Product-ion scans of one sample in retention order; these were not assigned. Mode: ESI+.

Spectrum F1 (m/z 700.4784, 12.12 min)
# m/z	norm. int.
219.103	655
246.149	1837
256.134	1094
261.116	770
274.142	776
302.136	1141
320.150	2397
416.199	750
528.329	2241
529.332	837
563.501	1087
640.448	1472
641.454	1451
700.474	10000

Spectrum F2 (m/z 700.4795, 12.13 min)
# m/z	norm. int.
246.147	617
256.133	786
257.138	725
274.144	1589
292.150	903
302.136	1904
320.150	3853
321.149	579
528.329	1567
563.500	945
588.353	1006
640.452	1823
641.460	937
700.476	10000

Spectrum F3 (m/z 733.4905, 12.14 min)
# m/z	norm. int.
279.089	1220
337.099	849
431.198	690
450.217	972
506.270	690
509.223	707
561.343	2378
562.341	840
563.492	875
591.535	1609
622.354	796
673.460	831
730.530	707
733.485	10000

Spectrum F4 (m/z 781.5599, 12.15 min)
# m/z	norm. int.
254.154	1370
272.162	2097
282.150	1555
300.159	5635
318.167	2625
328.152	2654
346.164	10000
364.175	1826
420.230	3066
554.352	1512
614.364	4651
666.467	2866
674.387	1997
726.493	5806

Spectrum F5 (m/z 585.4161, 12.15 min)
# m/z	norm. int.
163.076	2047
179.069	2632
207.070	2427
225.071	6113
255.095	2106
281.137	2135
321.247	2192
357.189	2251
361.232	5908
361.260	2106
411.268	2251
412.283	2047
414.276	2896
585.411	10000

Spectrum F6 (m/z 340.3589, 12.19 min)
# m/z	norm. int.
95.085	440
100.078	501
144.137	518
207.215	492
219.042	596
321.312	397
332.944	535
338.190	380
338.241	492
338.337	1761
340.356	10000

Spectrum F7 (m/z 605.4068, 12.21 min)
# m/z	norm. int.
171.135	1127
215.087	1101
225.073	1204
376.243	1281
432.308	922
474.325	1255
490.319	1255
493.279	1011
519.359	845
602.279	973
602.440	2573
603.290	1332
603.457	10000
605.400	4585

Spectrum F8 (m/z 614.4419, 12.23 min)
# m/z	norm. int.
116.104	330
184.896	383
194.102	383
201.173	397
239.096	592
246.147	330
303.220	330
390.186	1130
391.194	450
462.220	397
502.316	1257
503.314	914
568.593	397
614.437	10000

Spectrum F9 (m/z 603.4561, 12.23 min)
# m/z	norm. int.
152.082	720
193.118	649
213.128	767
269.122	744
325.223	673
360.181	638
362.203	673
463.309	673
490.314	921
545.375	1051
600.423	614
601.429	1771
601.467	873
603.459	10000

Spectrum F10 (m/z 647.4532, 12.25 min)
# m/z	norm. int.
311.076	191
405.192	392
423.198	972
424.201	166
517.313	283
518.333	268
535.324	2705
536.327	861
537.334	320
549.482	410
644.304	125
645.486	186
645.817	154
647.449	10000

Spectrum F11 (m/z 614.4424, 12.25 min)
# m/z	norm. int.
133.097	147
204.140	174
316.114	156
372.179	329
390.189	1019
391.192	187
428.246	156
446.247	321
502.313	2048
503.315	806
504.318	338
558.379	256
612.284	160
614.440	10000

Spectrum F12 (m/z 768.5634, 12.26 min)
# m/z	norm. int.
146.110	533
149.144	342
199.141	342
317.185	487
332.183	643
345.214	643
346.220	383
592.526	2563
592.605	452
593.526	1014
615.455	510
701.467	394
766.526	597
768.558	10000

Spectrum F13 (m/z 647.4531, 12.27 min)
# m/z	norm. int.
153.006	293
164.075	267
279.089	303
405.191	547
423.203	897
425.206	287
517.312	349
535.321	2271
536.323	709
537.368	260
549.494	260
645.427	264
645.485	280
647.449	10000

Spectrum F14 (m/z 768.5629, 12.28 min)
# m/z	norm. int.
183.062	345
195.003	458
332.185	349
345.217	428
362.229	315
592.526	3047
593.531	1004
614.447	280
615.442	359
634.536	349
706.536	315
765.501	271
766.536	320
768.557	10000

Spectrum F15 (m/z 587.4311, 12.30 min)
# m/z	norm. int.
177.125	403
202.120	552
204.137	1306
276.128	561
294.134	412
313.710	535
343.211	500
359.217	2805
360.222	666
361.228	771
363.247	649
585.387	508
585.459	1254
587.429	10000

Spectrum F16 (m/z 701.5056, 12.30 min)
# m/z	norm. int.
228.136	1071
256.129	1619
302.134	989
320.146	1501
376.178	1467
377.189	955
459.316	3481
528.326	1176
563.509	2374
564.506	1024
584.387	943
588.354	1083
640.461	989
701.503	10000

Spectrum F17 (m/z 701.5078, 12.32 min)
# m/z	norm. int.
147.080	748
228.140	781
256.131	765
320.149	1332
459.317	1448
460.315	872
487.313	1448
488.293	880
563.500	1274
564.503	724
589.382	1316
590.375	822
640.455	954
701.506	10000

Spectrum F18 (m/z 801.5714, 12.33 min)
# m/z	norm. int.
184.080	511
191.098	573
259.088	885
293.099	561
305.101	985
392.179	598
577.342	524
634.432	1135
635.382	561
689.426	611
745.484	1234
772.537	549
799.545	2095
801.563	10000

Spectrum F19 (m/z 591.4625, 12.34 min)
# m/z	norm. int.
249.145	552
276.123	228
294.135	231
361.235	468
363.249	1000
364.257	415
497.275	368
498.297	258
588.437	773
588.522	254
588.561	244
589.428	1241
589.519	274
591.459	10000

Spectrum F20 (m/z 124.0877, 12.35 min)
# m/z	norm. int.
92.048	702
105.957	623
106.065	1510
107.071	2013
122.096	10000
124.088	3655

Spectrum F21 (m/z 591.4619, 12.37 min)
# m/z	norm. int.
159.130	362
249.140	507
345.235	507
360.232	422
361.232	887
363.250	2092
364.253	724
513.821	416
587.431	440
588.433	2159
588.540	519
589.442	2051
589.549	398
591.459	10000

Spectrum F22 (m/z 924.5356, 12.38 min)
# m/z	norm. int.
565.199	391
583.204	329
593.193	381
625.221	1215
626.224	525
627.220	745
643.228	493
789.990	431
903.515	407
921.525	1659
922.010	10000
922.531	862
923.012	2411
924.527	625

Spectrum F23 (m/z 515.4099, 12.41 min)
# m/z	norm. int.
193.119	8018
194.125	906
195.124	325
203.910	435
219.184	374
227.044	361
237.108	6606
238.114	490
239.120	508
400.321	349
471.402	459
512.230	269
515.406	10000

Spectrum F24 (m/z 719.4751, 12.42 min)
# m/z	norm. int.
265.067	772
366.164	653
389.275	1021
513.718	677
577.518	4751
578.523	1733
604.746	701
607.342	1057
716.525	820
717.449	665
717.494	748
717.529	713
717.608	653
719.469	10000

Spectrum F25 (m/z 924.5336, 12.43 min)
# m/z	norm. int.
565.197	503
584.217	448
625.220	1816
626.226	973
627.220	1588
643.231	885
644.227	682
677.980	539
790.003	643
921.529	1750
922.010	10000
922.528	1517
923.012	2646
924.530	836

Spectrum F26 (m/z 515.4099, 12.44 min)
# m/z	norm. int.
193.120	6104
194.122	961
237.109	7017
238.113	716
471.417	335
472.436	211
483.316	163
497.330	208
513.333	142
513.422	353
515.407	10000

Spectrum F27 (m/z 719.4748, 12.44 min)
# m/z	norm. int.
181.055	983
266.261	1182
267.088	707
577.517	4033
578.533	1293
579.525	762
607.350	1868
608.343	1271
609.358	718
716.466	762
716.512	1083
717.478	917
717.538	707
719.472	10000

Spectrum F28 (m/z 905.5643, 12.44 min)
# m/z	norm. int.
146.116	1084
285.112	1559
296.119	1097
304.127	1071
331.116	1815
349.129	3550
367.136	2101
681.427	1152
842.568	1179
845.537	1409
902.595	7046
902.691	1735
903.594	4580
905.560	10000

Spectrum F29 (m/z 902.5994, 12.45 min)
# m/z	norm. int.
146.119	1088
304.125	1064
309.130	1185
331.117	3652
349.124	2527
367.144	1354
406.190	1572
789.469	1343
839.577	1378
842.584	1306
844.582	1003
899.597	4304
900.592	4946
902.594	10000

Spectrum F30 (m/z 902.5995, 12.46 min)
# m/z	norm. int.
285.121	1833
303.126	1561
349.129	3059
350.137	1025
406.188	1361
423.198	1207
733.426	1107
782.554	953
840.579	1289
842.572	2450
845.543	1879
899.594	2605
900.592	2769
902.596	10000

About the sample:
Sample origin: Cyanobacteria
MS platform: maXis
Preparation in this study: Crude extracts of field-collected cyanobacteria analysed by LC-MS/MS on a Bruker maXis instrument.
Method: maXis LC-MS/MS
Material: field-collected marine cyanobacteria crude extract
Data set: Marine Cyanobacteria of Panamanian and Red Sea Origin
Tags: cyanobacteria
